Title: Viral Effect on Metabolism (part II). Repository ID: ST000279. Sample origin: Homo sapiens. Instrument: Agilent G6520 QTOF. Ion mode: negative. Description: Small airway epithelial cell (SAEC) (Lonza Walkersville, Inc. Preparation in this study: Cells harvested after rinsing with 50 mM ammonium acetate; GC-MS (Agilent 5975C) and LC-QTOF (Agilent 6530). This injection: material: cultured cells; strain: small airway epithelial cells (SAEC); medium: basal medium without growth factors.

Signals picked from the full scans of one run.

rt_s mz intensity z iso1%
628 1036.218 1.3e3 - -
629 731.083 4.0e3 - -
629 863.492 3.8e3 1 54
629 419.053 3.0e3 - -
629 729.104 2.6e3 - -
629 837.475 2.6e3 1 51
629 1013.143 2.5e3 - -
629 359.031 2.4e3 - -
629 719.400 2.0e3 - -
629 865.470 1.9e3 - -
629 776.144 1.8e3 - -
629 692.159 1.7e3 - -
629 691.383 1.7e3 - -
629 813.083 1.7e3 - -
629 798.124 1.7e3 - -
629 745.421 1.6e3 1 69
629 835.070 1.6e3 - -
629 674.358 1.6e3 - -
629 663.085 1.6e3 - -
629 433.080 1.3e3 - -
629 455.165 1.2e3 - -
630 704.371 2.6e3 - -
630 688.371 2.4e3 - -
630 693.044 2.2e3 - -
630 371.082 1.9e3 - -
630 715.410 1.7e3 - -
630 651.033 1.6e3 - -
630 730.390 1.5e3 - -
630 504.996 1.4e3 - -
630 866.459 1.4e3 - -
630 483.016 1.2e3 - -
631 451.161 4.0e3 1 28
631 689.398 3.8e3 - -
631 587.084 3.3e3 - -
631 569.031 2.8e3 - -
631 130.043 2.7e3 - -
631 518.184 2.5e3 - -
631 241.217 2.5e3 - -
631 527.149 2.5e3 - -
631 357.034 2.4e3 - -
631 262.073 1.8e3 - -
631 859.033 1.7e3 - -
631 201.029 1.7e3 - -
631 633.299 1.4e3 - -
631 315.040 1.3e3 - -
631 313.082 1.2e3 - -
632 487.030 3.8e3 - -
632 611.044 3.4e3 1 30
632 793.056 2.4e3 - -
632 292.042 2.3e3 - -
632 644.009 1.9e3 - -
632 258.057 1.8e3 - -
632 382.071 1.7e3 - -
632 676.355 1.6e3 - -
632 590.066 1.6e3 - -
632 695.030 1.3e3 - -
632 472.070 1.2e3 - -
633 547.211 3.2e3 1 46
633 516.061 2.7e3 - -
633 422.994 2.3e3 - -
633 211.057 2.0e3 - -
633 463.067 1.8e3 - -
633 374.042 1.8e3 - -
633 660.951 1.7e3 - -
633 716.996 1.3e3 - -
633 548.209 1.2e3 - -
634 590.254 2.5e3 - -
634 538.045 2.5e3 - -
634 246.002 1.3e3 - -
634 528.956 1.2e3 - -
635 289.073 3.9e3 - -
635 576.965 3.4e3 - -
635 532.978 3.0e3 - -
635 553.004 2.8e3 - -
635 635.004 2.1e3 - -
635 592.987 1.8e3 - -
635 578.030 1.7e3 - -
635 246.005 1.5e3 - -
635 509.023 1.4e3 - -
636 279.059 2.8e3 - -
636 469.025 2.4e3 - -
636 337.985 2.3e3 - -
636 272.012 2.3e3 - -
636 374.046 2.1e3 - -
636 255.106 2.1e3 - -
636 354.014 1.9e3 - -
636 340.990 1.7e3 - -
636 346.017 1.3e3 - -
637 314.023 3.9e3 - -
637 190.010 3.3e3 - -
637 474.942 2.7e3 - -
637 682.931 1.7e3 - -
637 658.968 1.5e3 - -
637 466.952 1.4e3 - -
637 480.008 1.2e3 - -
637 608.361 1.2e3 - -
638 99.006 3.4e3 - -
638 361.946 2.9e3 - -
638 376.906 2.9e3 - -
638 574.986 2.2e3 - -
638 382.991 1.8e3 - -
638 401.936 1.7e3 - -
638 302.949 1.6e3 - -
638 180.952 1.5e3 - -
638 286.104 1.4e3 - -
638 467.913 1.4e3 - -
638 185.995 1.3e3 - -
638 605.997 1.3e3 - -
638 606.352 1.2e3 - -
638 323.022 1.2e3 - -
638 388.029 1.2e3 - -
639 516.950 3.6e3 - -
639 164.978 3.2e3 - -
639 458.908 2.5e3 - -
639 354.121 2.4e3 - -
639 295.973 2.3e3 - -
639 396.023 1.9e3 - -
639 416.894 1.7e3 - -
639 556.942 1.7e3 - -
639 418.084 1.6e3 - -
639 419.988 1.6e3 - -
639 300.989 1.5e3 - -
639 362.976 1.4e3 - -
639 377.974 1.3e3 - -
639 482.872 1.3e3 - -
639 616.956 1.1e3 - -
640 218.986 2.1e3 - -
640 527.144 2.1e3 - -
640 304.934 1.7e3 - -
640 606.360 1.4e3 - -
640 614.974 1.4e3 - -
641 540.911 1.7e3 - -
641 418.089 1.5e3 - -
641 492.899 1.3e3 - -
641 238.957 1.2e3 - -
642 143.021 2.5e3 - -
642 339.047 2.4e3 - -
642 754.434 1.7e3 1 76
642 564.325 1.5e3 - -
642 780.028 1.3e3 - -
642 756.411 1.2e3 - -
643 533.123 2.3e3 - -
643 367.116 2.0e3 - -
643 530.035 1.6e3 - -
643 277.027 1.6e3 - -
643 480.978 1.4e3 - -
643 127.002 1.3e3 - -
644 296.122 3.6e3 - -
644 225.080 1.8e3 - -
644 358.092 1.2e3 - -
645 563.321 3.0e3 - -
645 580.350 2.8e3 - -
645 469.032 1.8e3 - -
645 330.985 1.8e3 - -
645 318.106 1.8e3 - -
645 451.164 1.7e3 - -
645 467.152 1.6e3 - -
645 459.312 1.4e3 - -
645 374.055 1.3e3 - -
645 537.304 1.2e3 - -
646 273.041 2.3e3 - -
646 424.073 1.6e3 - -
646 573.117 1.5e3 - -
646 268.097 1.4e3 - -
646 728.418 1.2e3 - -
646 565.312 1.2e3 - -
646 449.280 1.2e3 - -
647 427.160 3.0e3 - -
647 329.986 2.0e3 - -
647 473.111 1.7e3 - -
647 561.020 1.5e3 - -
647 584.978 1.4e3 - -
647 745.050 1.2e3 - -
647 389.029 1.2e3 - -
648 227.199 3.5e3 - -
648 501.151 1.6e3 - -
648 195.085 1.5e3 - -
648 60.018 1.2e3 - -
649 497.069 3.3e3 1 28
649 455.057 3.1e3 - -
649 513.099 1.7e3 - -
649 375.158 1.2e3 - -
649 328.896 1.2e3 - -
649 358.947 1.1e3 - -
650 431.099 3.5e3 - -
650 163.049 2.9e3 - -
650 525.111 2.9e3 - -
650 230.986 2.4e3 - -
650 579.075 1.7e3 - -
650 639.089 1.7e3 - -
650 507.071 1.4e3 - -
650 412.994 1.3e3 - -
650 607.114 1.2e3 - -
650 207.200 1.1e3 - -
651 205.053 3.4e3 - -
651 459.142 2.8e3 - -
651 521.030 2.8e3 - -
651 265.147 2.1e3 - -
651 737.041 1.9e3 - -
651 309.022 1.8e3 - -
651 435.175 1.6e3 - -
651 395.186 1.4e3 - -
651 349.025 1.4e3 - -
651 609.351 1.2e3 - -
651 271.027 1.2e3 - -
652 631.076 2.8e3 - -
652 537.060 2.2e3 - -
652 603.031 1.7e3 - -
652 561.012 1.6e3 - -
652 246.898 1.5e3 - -
652 562.805 1.4e3 - -
653 353.178 3.5e3 - -
653 249.081 3.1e3 - -
653 274.054 1.9e3 - -
653 165.063 1.6e3 - -
653 254.960 1.6e3 - -
653 343.124 1.4e3 - -
653 325.036 1.4e3 - -
653 269.033 1.4e3 - -
653 286.904 1.3e3 - -
653 777.031 1.2e3 - -
653 417.268 1.2e3 - -
653 354.856 1.1e3 - -
654 439.029 4.0e3 1 19
654 568.954 3.8e3 - -
654 280.976 3.5e3 - -
654 273.043 2.7e3 - -
654 479.017 2.6e3 - -
654 608.948 2.5e3 - -
654 544.986 2.3e3 - -
654 674.918 2.0e3 - -
654 238.959 1.5e3 - -
654 186.094 1.5e3 - -
655 401.106 2.1e3 - -
655 471.008 1.7e3 - -
655 371.185 1.7e3 - -
655 177.986 1.6e3 - -
655 261.126 1.5e3 - -
655 580.362 1.5e3 - -
655 444.975 1.3e3 - -
655 334.138 1.2e3 - -
656 261.062 1.8e3 - -
656 448.263 1.2e3 - -
656 780.889 1.2e3 - -
656 168.083 1.2e3 - -
656 243.067 1.2e3 - -
657 506.832 2.5e3 - -
657 434.858 1.6e3 - -
657 277.025 1.6e3 - -
657 414.988 1.5e3 - -
658 211.066 1.6e3 - -
658 546.826 1.5e3 - -
658 365.260 1.4e3 - -
658 162.962 1.2e3 - -
659 440.862 2.4e3 - -
659 343.131 1.5e3 - -
659 255.102 1.2e3 - -
659 603.036 1.2e3 - -
660 518.959 1.7e3 - -
660 330.985 1.6e3 - -
660 178.983 1.5e3 - -
661 612.796 2.6e3 - -
661 352.860 1.8e3 - -
661 382.987 1.7e3 - -
661 195.084 1.3e3 - -
661 449.286 1.2e3 - -
662 824.724 2.0e3 - -
662 480.969 1.8e3 - -
662 146.047 1.5e3 - -
662 310.106 1.4e3 - -
662 300.995 1.2e3 - -
663 276.943 1.6e3 - -
664 372.998 1.5e3 - -
664 165.015 1.5e3 - -
664 469.030 1.5e3 - -
664 561.016 1.3e3 - -
664 287.096 1.2e3 - -
664 475.300 1.2e3 - -
664 473.273 1.2e3 - -
665 156.954 2.5e3 - -
665 456.836 1.5e3 - -
665 242.949 1.5e3 - -
665 472.257 1.2e3 - -
665 217.085 1.2e3 - -
666 345.069 2.5e3 - -
666 718.762 1.2e3 - -
667 337.032 1.2e3 - -
667 435.175 1.2e3 - -
668 330.982 1.7e3 - -
668 334.143 1.5e3 - -
669 275.057 1.3e3 - -
670 562.800 1.2e3 - -
671 371.076 1.3e3 - -
671 434.856 1.3e3 - -
672 258.986 2.3e3 - -
672 255.106 1.2e3 - -
672 362.973 1.2e3 - -
672 609.359 1.1e3 - -
674 339.042 2.5e3 - -
674 358.169 1.9e3 - -
674 242.948 1.6e3 - -
674 469.026 1.3e3 - -
674 494.977 1.2e3 - -
674 408.906 1.2e3 - -
675 435.283 1.3e3 - -
675 220.944 1.3e3 - -
676 345.077 2.8e3 - -
676 255.024 1.9e3 - -
676 479.008 1.9e3 - -
676 474.941 1.5e3 - -
676 371.183 1.4e3 - -
676 412.992 1.4e3 - -
676 165.018 1.2e3 - -
676 580.373 1.2e3 - -
677 417.263 1.4e3 - -
678 419.159 1.8e3 - -
678 271.026 1.2e3 - -
678 513.288 1.2e3 - -
678 529.283 1.2e3 - -
679 307.028 1.5e3 - -
679 275.053 1.4e3 - -
680 281.248 1.7e3 - -
680 591.329 1.2e3 - -
680 449.285 1.2e3 - -
680 415.148 1.2e3 - -
681 253.074 2.9e3 - -
681 412.994 1.5e3 - -
682 262.951 2.2e3 - -
682 143.107 2.0e3 - -
682 459.146 1.5e3 - -
682 343.127 1.4e3 - -
683 466.954 1.4e3 - -
684 419.150 1.6e3 - -
684 474.951 1.4e3 - -
685 274.057 1.8e3 - -
686 450.974 2.4e3 - -
686 358.943 1.4e3 - -
686 544.977 1.2e3 - -
687 249.035 3.6e3 - -
687 180.953 2.4e3 - -
687 222.932 1.6e3 - -
687 474.940 1.2e3 - -
687 394.974 1.2e3 - -
688 380.978 1.5e3 - -
688 663.355 1.4e3 - -
688 358.168 1.4e3 - -
688 488.276 1.3e3 - -
688 261.127 1.2e3 - -
689 291.096 2.3e3 - -
689 372.999 1.5e3 - -
690 243.075 1.5e3 - -
691 277.027 1.2e3 - -
692 384.951 1.5e3 - -
692 529.289 1.2e3 - -
693 165.019 1.7e3 - -
693 475.293 1.4e3 - -
694 286.914 2.1e3 - -
694 416.841 1.6e3 - -
694 261.059 1.6e3 - -
694 435.283 1.2e3 - -
695 450.968 1.7e3 - -
695 426.959 1.7e3 - -
697 371.075 1.3e3 - -
698 265.148 2.2e3 - -
698 177.985 1.8e3 - -
698 609.351 1.4e3 - -
698 261.124 1.2e3 - -
698 365.241 1.2e3 - -
699 325.021 1.4e3 - -
699 529.285 1.4e3 - -
699 222.934 1.3e3 - -
699 290.079 1.2e3 - -
700 302.947 2.2e3 - -
700 320.996 1.3e3 - -
701 450.975 1.6e3 - -
701 217.003 1.5e3 - -
701 430.973 1.5e3 - -
702 352.863 1.7e3 - -
702 474.258 1.4e3 - -
703 235.180 2.1e3 - -
703 329.063 1.3e3 - -
704 275.057 1.4e3 - -
704 174.955 1.4e3 - -
705 227.201 2.6e3 - -
705 230.986 2.5e3 - -
705 330.982 1.8e3 - -
705 591.334 1.3e3 - -
706 344.960 3.0e3 - -
706 326.907 1.3e3 - -
706 320.991 1.2e3 - -
707 262.954 3.7e3 - -
707 360.989 1.8e3 - -
707 662.370 1.2e3 - -
708 194.940 2.5e3 - -
708 309.099 1.6e3 - -
708 384.951 1.4e3 - -
708 418.253 1.4e3 - -
709 271.027 1.3e3 - -
709 358.163 1.2e3 - -
710 330.986 1.6e3 - -
